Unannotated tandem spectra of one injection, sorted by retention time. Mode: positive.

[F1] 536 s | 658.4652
over 50% at m/z 655.441 655.942.
10 to 50% at m/z 115.077 656.445.
up to 10% at m/z 311.190 387.237 445.297 503.319 505.339 619.405 632.439 638.625 656.945.

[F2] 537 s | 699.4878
over 50% at m/z 699.485.
up to 10% at m/z 87.046 99.082 117.093 157.108 175.136 186.128 215.152 233.189 331.209 337.111 389.256 447.300 459.331 460.339 505.338 563.381 621.431 680.474 692.007 697.472.

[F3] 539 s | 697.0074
over 50% at m/z 117.094 447.301 505.341 621.427 679.468.
10 to 50% at m/z 157.102 175.135 186.125 215.151 233.183 311.303 313.204 337.115 389.257 390.260 429.292 459.333 506.343 563.379 564.391 693.464 695.488.

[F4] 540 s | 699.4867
over 50% at m/z 699.486.
up to 10% at m/z 115.076 117.093 157.106 175.137 186.128 389.257 447.301 448.306 505.341 506.346 561.375 563.386 621.423 679.486 697.477.

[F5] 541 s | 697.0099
over 50% at m/z 117.093 157.105 175.138 384.332 389.261 447.299 505.343 563.383 621.431 693.461.
10 to 50% at m/z 99.083 115.079 157.123 186.128 233.183 331.219 401.353 448.297 506.348 665.611 679.471 695.453.

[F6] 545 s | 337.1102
over 50% at m/z 337.110.
10 to 50% at m/z 298.314.
up to 10% at m/z 335.192.

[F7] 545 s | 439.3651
over 50% at m/z 439.363.
up to 10% at m/z 95.087 109.103 135.120 147.119 149.097 149.136 163.153 175.149 177.129 189.169 205.168 215.183 233.157 259.214 287.242 405.361 423.369.

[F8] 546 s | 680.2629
over 50% at m/z 365.142.
10 to 50% at m/z 337.110 366.146 381.391 645.638.
up to 10% at m/z 117.093 338.115 364.361 367.146 382.395 646.644 677.457 677.955.

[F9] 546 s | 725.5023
over 50% at m/z 725.504.
10 to 50% at m/z 723.399 723.612.
up to 10% at m/z 157.105 157.125 175.138 186.126 187.101 232.122 255.166 261.140 267.128 389.259 447.303 496.341 554.378 593.346 621.328 621.423 667.336 679.474 723.508.

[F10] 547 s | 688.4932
over 50% at m/z 115.077 684.964 685.465.
10 to 50% at m/z 117.092 157.124 175.136 311.189 313.204 329.202 331.213 387.245 389.255 445.281 447.297 503.328 505.342 561.370 563.388 621.435 679.473 685.969.
up to 10% at m/z 619.413.

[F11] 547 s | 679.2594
over 50% at m/z 337.110 365.142.
10 to 50% at m/z 366.146.
up to 10% at m/z 115.078 117.093 338.113 367.147 381.389 645.637 646.646 677.451.

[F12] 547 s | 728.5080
over 50% at m/z 728.507.
10 to 50% at m/z 725.503 725.839 726.178.
up to 10% at m/z 115.077 117.093 175.137 186.132 233.172 389.259 447.295 505.342 563.380 621.422 679.483 724.473 724.978 725.385 725.611 725.973 726.507 726.848.

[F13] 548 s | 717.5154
over 50% at m/z 117.093 175.135 389.257 447.297 505.341 563.384 621.424.
10 to 50% at m/z 157.125 233.179 313.203 331.212 371.244 380.250 409.273 429.291 438.294 467.316 496.335 506.344 622.426 679.473 680.477.

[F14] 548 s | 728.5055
over 50% at m/z 728.505.
10 to 50% at m/z 725.501 725.842.
up to 10% at m/z 99.080 117.092 175.133 186.131 233.180 331.223 389.257 447.302 505.339 563.385 621.433 679.475 680.472 724.472 724.973 725.979 726.174 726.505 726.841.

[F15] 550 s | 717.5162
over 50% at m/z 117.094 175.137 389.256 447.300 505.341 563.385 621.426.
10 to 50% at m/z 115.078 157.106 186.127 233.179 313.204 331.213 371.245 390.260 409.271 438.294 448.304 506.348 564.393 679.470 680.473.

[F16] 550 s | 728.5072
over 50% at m/z 728.506.
up to 10% at m/z 117.093 157.107 175.136 186.129 233.178 331.216 389.259 447.302 505.342 563.382 621.428 679.470 724.976 725.423 725.503 725.837 725.990 726.174 726.509 726.846.

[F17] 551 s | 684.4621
over 50% at m/z 684.462.
10 to 50% at m/z 680.954.
up to 10% at m/z 87.046 311.189 337.107 338.114 339.117 365.147 366.149 367.150 381.391 382.396 387.242 445.282 505.345 645.633 646.634 661.454 661.966 681.449 681.952 682.445.

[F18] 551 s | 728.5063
over 50% at m/z 728.506.
up to 10% at m/z 117.094 175.137 186.128 313.207 331.216 389.262 447.299 505.339 563.384 621.429 679.472 724.976 725.504 725.840 726.173 726.509 726.842.

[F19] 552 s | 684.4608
over 50% at m/z 684.460.
10 to 50% at m/z 366.147 680.950.
up to 10% at m/z 295.012 313.022 337.111 338.109 339.117 365.140 367.149 369.091 381.347 381.388 645.638 646.646 661.459 661.965 679.465 681.450 681.952.

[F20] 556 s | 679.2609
over 50% at m/z 365.142.
10 to 50% at m/z 337.110 366.145.
up to 10% at m/z 338.113 367.148.

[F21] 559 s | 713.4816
over 50% at m/z 713.482.
10 to 50% at m/z 115.078.
up to 10% at m/z 108.088 117.092 137.110 157.125 175.136 233.180 313.203 387.242 389.258 445.285 447.302 496.333 503.328 505.344 563.385 621.419 679.473 690.482 710.429 711.439.

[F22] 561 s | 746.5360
over 50% at m/z 117.092 175.136 389.257 447.298 505.341 563.384.
10 to 50% at m/z 115.078 157.107 157.125 186.128 233.179 313.205 331.215 448.302 506.343 564.386 621.425 622.433 679.470 680.469 737.507 744.850.

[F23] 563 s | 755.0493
over 50% at m/z 117.093 175.136 186.127 389.257 447.301 505.338 563.385 621.425.
10 to 50% at m/z 99.083 115.078 157.109 233.179 313.203 331.213 445.246 448.306 487.330 622.434 679.473 680.474 737.512 738.502.

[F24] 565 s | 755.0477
over 50% at m/z 117.093 175.137 186.129 389.256 447.299 505.345 563.380 621.422 679.466 737.509.
10 to 50% at m/z 115.079 157.109 157.125 215.151 233.180 273.188 313.206 331.214 448.299 503.331 680.472 738.512.

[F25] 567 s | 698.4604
over 50% at m/z 698.458.
up to 10% at m/z 87.045 99.082 101.061 117.095 175.137 337.108 384.329 675.456 675.961 676.458 695.418 696.498.

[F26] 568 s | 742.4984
over 50% at m/z 742.501.
10 to 50% at m/z 115.077 117.093 175.135 387.243 389.254 445.283 447.299 505.342 563.384 621.423 679.467 737.507.
up to 10% at m/z 99.082 157.126 233.179 329.199 331.214 448.300 503.327 561.369 619.410.

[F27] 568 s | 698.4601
over 50% at m/z 698.459.
up to 10% at m/z 108.087 115.077 117.095 337.108 385.336 675.963.

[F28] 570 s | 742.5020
over 50% at m/z 742.502.
up to 10% at m/z 97.066 115.077 117.091 157.107 175.136 233.178 331.216 387.238 389.257 445.278 447.298 448.305 503.329 505.342 561.362 563.381 621.423 661.458 679.468 719.496 737.508.

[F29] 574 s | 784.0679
over 50% at m/z 117.093 175.136 186.128 233.178 447.300 505.340 563.381 621.428 679.464.
10 to 50% at m/z 99.083 108.088 157.109 215.146 273.192 291.216 337.110 389.255 448.299 725.498 725.835 726.173 737.512.

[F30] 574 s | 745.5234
over 50% at m/z 742.500 743.004.
10 to 50% at m/z 743.506 744.009 745.518.
up to 10% at m/z 117.091 447.299 719.481 741.995.

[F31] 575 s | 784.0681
over 50% at m/z 117.094 175.135 389.257 447.299 505.340 563.386 621.428 679.466.
10 to 50% at m/z 99.082 115.077 157.109 186.127 215.152 233.177 244.170 371.245 506.345 564.384 622.426 725.501 726.177 737.508.

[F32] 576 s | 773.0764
over 50% at m/z 117.092 175.136 389.256 447.298 505.341 563.381 621.425 679.467.
10 to 50% at m/z 115.077 157.106 157.123 186.127 233.177 331.214 371.248 445.282 448.301 503.325 506.346 622.428 737.509 771.524.

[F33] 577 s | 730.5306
over 50% at m/z 727.481 727.979.
10 to 50% at m/z 108.087 117.092 175.135 728.485 728.989.
up to 10% at m/z 87.048 99.081 101.062 115.077 137.108 157.125 233.178 337.107 389.260 505.345 563.383 621.426 679.462 704.480 727.898.

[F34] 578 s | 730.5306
over 50% at m/z 727.479 727.982.
10 to 50% at m/z 108.086 115.077 117.094 175.135 233.178 728.482 728.990.
up to 10% at m/z 87.047 99.081 137.107 157.123 166.126 186.125 389.255 447.299 505.343 563.390 621.423 679.468 704.475.

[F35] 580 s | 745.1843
over 50% at m/z 745.185.
up to 10% at m/z 87.047 99.083 115.078 117.093 175.136 186.126 233.172 438.796 447.304 467.317 467.821 496.335 505.349 525.359 525.857 679.464 737.511 742.510 742.999 743.494.

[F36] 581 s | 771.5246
over 50% at m/z 771.523.
10 to 50% at m/z 505.341.
up to 10% at m/z 115.077 117.092 157.107 157.123 173.121 175.137 233.179 331.213 387.240 389.253 445.280 447.298 503.325 561.366 563.381 621.426 622.427 677.460 679.463 737.508.

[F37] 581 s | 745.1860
over 50% at m/z 745.183.
10 to 50% at m/z 175.136.
up to 10% at m/z 87.045 115.078 117.094 133.976 157.128 232.127 233.177 380.247 389.254 409.272 429.291 438.293 467.316 495.828 505.338 525.858 563.382 737.514 742.499 743.029.

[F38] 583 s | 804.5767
over 50% at m/z 117.092 389.255 447.298 505.342 563.382 621.424 737.505 745.185 802.891.
10 to 50% at m/z 99.081 115.077 157.106 157.125 175.135 186.128 233.177 506.341 679.469 680.466 744.850 745.517 795.555.

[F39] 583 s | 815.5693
over 50% at m/z 815.566.
up to 10% at m/z 117.092 157.111 175.134 186.127 215.152 331.211 337.110 389.258 409.275 438.293 447.296 467.309 467.810 505.336 525.861 563.385 621.429 679.469 680.471 737.509 795.553.

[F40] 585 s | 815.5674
over 50% at m/z 815.567.
up to 10% at m/z 99.082 117.094 157.109 175.134 186.127 215.148 273.190 291.221 331.213 337.110 389.253 447.300 505.344 563.384 621.420 622.426 679.469 737.517 738.516 795.551.

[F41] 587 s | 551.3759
over 50% at m/z 551.375.
10 to 50% at m/z 174.075.
up to 10% at m/z 117.096 154.059 155.051 155.080 175.072 203.096 204.096 233.117 249.067 251.062 261.137 262.130 282.285 305.095 307.109 365.147 389.233 447.294 505.338 549.352.

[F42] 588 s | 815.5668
over 50% at m/z 815.567.
up to 10% at m/z 117.093 157.106 175.134 186.125 215.148 389.254 447.301 505.339 563.383 564.388 621.424 622.429 679.471 737.508 795.549 813.554.

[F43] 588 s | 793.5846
over 50% at m/z 108.087 117.093 175.135.
10 to 50% at m/z 87.046 99.082 115.077 137.109 157.124 166.130 233.178 291.220.
up to 10% at m/z 59.052 101.098 118.097 158.128 159.140 176.138 234.183 251.189 309.229 367.272 425.314.

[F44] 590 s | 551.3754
over 50% at m/z 551.374.
10 to 50% at m/z 174.076 249.069.
up to 10% at m/z 99.084 155.060 175.072 191.029 203.095 204.094 209.032 232.116 233.112 247.050 251.066 307.110 337.110 365.152 447.297 481.235 539.286 549.366 549.702.

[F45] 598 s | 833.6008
over 50% at m/z 117.093 175.135 389.254 447.299 505.340 563.383 621.424 679.466 737.508.
10 to 50% at m/z 115.078 157.105 157.122 186.127 233.178 313.202 445.281 448.300 503.324 619.408 622.426 680.469 795.552.

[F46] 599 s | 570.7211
over 50% at m/z 570.722.
up to 10% at m/z 155.082 174.076 175.073 183.080 203.094 204.096 232.117 233.113 247.054 249.069 251.064 261.138 262.139 307.108 365.146 389.255 447.305 481.234 505.346 539.273 563.378.

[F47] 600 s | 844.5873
over 50% at m/z 844.588.
up to 10% at m/z 99.083 117.093 157.107 157.125 175.134 186.127 389.249 447.297 448.299 505.337 563.385 564.386 621.423 622.431 679.465 680.465 737.509 795.546.

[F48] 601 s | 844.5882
over 50% at m/z 844.587.
up to 10% at m/z 115.076 117.094 157.107 175.135 186.126 215.148 233.182 313.199 389.255 447.299 505.344 506.347 563.388 621.425 622.429 679.468 737.502 795.542 842.579 842.620 843.078.

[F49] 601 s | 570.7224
over 50% at m/z 570.721.
up to 10% at m/z 87.047 99.079 155.082 174.072 175.070 191.024 203.096 204.093 209.037 232.117 233.119 247.052 249.067 261.135 290.159 307.088 365.153 389.253 447.292 505.341 563.387.

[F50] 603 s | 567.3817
over 50% at m/z 174.076 203.093 249.066 282.281.
10 to 50% at m/z 175.072 175.137 204.095 232.115 233.114 251.062 310.312 389.252 409.272 409.771 423.194 438.290 447.299 448.302 467.812 505.334 555.380 564.385.

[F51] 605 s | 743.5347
over 50% at m/z 115.077 117.094 175.136 737.505.
10 to 50% at m/z 155.077 203.098 232.112 337.112 371.244 380.255 409.272 438.281 447.299 467.315 496.332 525.365 563.382 583.394 612.415 679.469.

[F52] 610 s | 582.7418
over 50% at m/z 380.249 389.255 409.270 438.290 447.297 467.312 496.334 505.339.
10 to 50% at m/z 117.093 313.202 322.206 351.229 371.244 380.749 387.240 408.265 409.772 438.795 445.281 448.300 467.815 563.384.

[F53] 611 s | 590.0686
over 50% at m/z 590.070.
up to 10% at m/z 99.080 154.059 155.084 174.075 175.072 203.093 204.092 232.117 233.115 251.064 261.138 290.160 307.109 365.149 389.254 423.192 447.292 481.234 505.338 539.270 563.378.

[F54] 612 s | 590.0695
over 50% at m/z 590.070.
up to 10% at m/z 155.081 174.073 175.073 175.136 203.095 204.093 209.032 232.117 233.114 247.051 249.064 261.136 307.107 309.103 365.152 380.249 389.258 447.291 467.317 505.343 563.378.

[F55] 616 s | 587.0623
over 50% at m/z 117.092 155.078 174.076 175.134 203.095 204.094 232.118 249.067 261.139 380.246 438.292 447.296 505.336 558.023.
10 to 50% at m/z 175.072 233.116 307.108 389.255 448.303 467.303 496.834 564.390.

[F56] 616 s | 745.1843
over 50% at m/z 745.181.
10 to 50% at m/z 175.134.
up to 10% at m/z 87.048 115.076 117.092 157.119 351.234 380.252 409.776 438.294 505.336 621.423 737.507.

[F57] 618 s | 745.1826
over 50% at m/z 745.182.
10 to 50% at m/z 108.086 117.091 175.133.
up to 10% at m/z 99.082 115.075 157.124 291.216 380.247 438.798 525.348 664.036 670.459 679.466 737.507.

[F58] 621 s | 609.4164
over 50% at m/z 609.417.
up to 10% at m/z 117.094 174.078 175.075 203.094 205.094 232.118 233.119 249.063 307.109 365.150 380.253 389.259 409.271 409.771 438.285 447.295 467.314 481.236 505.336 563.382 597.327.

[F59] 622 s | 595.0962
over 50% at m/z 108.088 115.076 117.092 137.108 157.125 175.135 233.178 447.298 505.338 563.380.
10 to 50% at m/z 87.046 99.081 166.131 195.152 313.203 331.213 371.245 387.241 389.255 429.288 506.342 564.388.

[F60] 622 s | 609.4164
over 50% at m/z 609.416.
up to 10% at m/z 99.083 115.075 117.092 155.078 174.074 175.073 203.095 232.115 233.110 247.051 251.061 261.135 380.250 389.247 438.289 447.298 496.336 505.340 525.352 563.375 597.333.

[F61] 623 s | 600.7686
over 50% at m/z 380.249 389.253 409.268 438.293 447.298 467.314.
10 to 50% at m/z 117.092 175.135 313.202 331.212 351.231 371.245 380.750 387.238 409.771 437.280 438.798 445.278 467.812 496.329 505.339 525.351.

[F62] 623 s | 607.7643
over 50% at m/z 155.080 174.075 203.096 232.116 261.137 389.253.
10 to 50% at m/z 115.078 117.091 175.070 175.135 204.094 249.062 290.162 307.109 351.226 425.181 438.289 445.274 447.300 505.341 539.271 563.374.

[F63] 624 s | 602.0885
over 50% at m/z 117.092 380.250 389.254 409.270 438.291 447.295 467.311 496.332.
10 to 50% at m/z 157.106 175.136 313.201 331.212 342.223 351.227 371.244 409.773 438.795 467.818 496.834 503.325 505.335 554.376.

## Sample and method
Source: Homo sapiens
Mass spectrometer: maXis
Preparation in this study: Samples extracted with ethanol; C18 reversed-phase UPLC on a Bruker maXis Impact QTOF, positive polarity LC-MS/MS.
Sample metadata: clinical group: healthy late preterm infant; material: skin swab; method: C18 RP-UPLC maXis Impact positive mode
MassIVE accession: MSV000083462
